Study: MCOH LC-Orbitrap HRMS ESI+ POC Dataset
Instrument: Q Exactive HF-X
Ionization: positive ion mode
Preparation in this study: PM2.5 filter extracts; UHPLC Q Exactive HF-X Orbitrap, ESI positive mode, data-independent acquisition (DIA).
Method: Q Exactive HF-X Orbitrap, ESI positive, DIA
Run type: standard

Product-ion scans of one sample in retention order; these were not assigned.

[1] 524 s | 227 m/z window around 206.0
115.054|12
107.087|12
100.116|100
95.054|14
91.059|27
83.093|10
81.077|11
79.059|12
65.039|17
55.055|24

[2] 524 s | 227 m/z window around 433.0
210.149|6
182.154|20
111.044|14
101.118|6
100.116|99
100.079|12
83.093|33
83.057|10
82.073|13
55.055|100

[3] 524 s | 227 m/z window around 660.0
614.421|19
613.418|50
210.149|20
182.191|18
182.154|73
111.044|26
100.116|100
89.066|49
83.093|24
55.055|24

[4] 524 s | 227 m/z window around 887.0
847.568|35
846.568|61
824.585|36
780.604|31
779.602|66
210.149|100
209.165|35
182.191|32
100.116|46
89.066|42

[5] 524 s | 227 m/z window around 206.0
115.054|11
107.087|11
100.116|100
95.054|14
91.059|26
83.093|10
81.077|12
79.059|11
65.039|15
55.055|22

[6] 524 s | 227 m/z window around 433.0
210.149|6
182.154|18
111.044|13
101.118|6
100.116|100
100.079|12
83.093|31
83.057|9
82.073|15
55.055|90

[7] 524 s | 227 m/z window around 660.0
614.421|22
613.417|62
210.149|21
182.154|81
133.086|21
111.044|27
100.116|100
89.066|53
83.093|25
55.055|27

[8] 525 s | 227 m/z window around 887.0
847.565|26
846.569|41
780.604|47
779.601|91
210.149|100
209.165|33
182.191|44
182.154|26
100.116|45
89.066|44

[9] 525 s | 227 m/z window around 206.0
115.054|11
107.087|10
100.116|100
95.053|15
91.059|26
83.093|10
81.077|11
79.059|12
65.039|16
55.055|23

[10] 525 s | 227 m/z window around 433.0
182.154|19
111.044|15
101.118|6
100.116|100
100.079|11
98.100|7
83.093|33
83.057|10
82.073|15
55.055|96

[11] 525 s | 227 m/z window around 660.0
635.399|22
614.421|32
613.417|89
210.149|24
182.154|91
111.044|32
100.116|100
89.066|52
83.093|25
55.055|27

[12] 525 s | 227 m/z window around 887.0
846.569|24
780.604|50
779.602|100
453.344|25
210.149|94
209.165|33
182.191|49
182.154|28
100.116|45
89.066|47
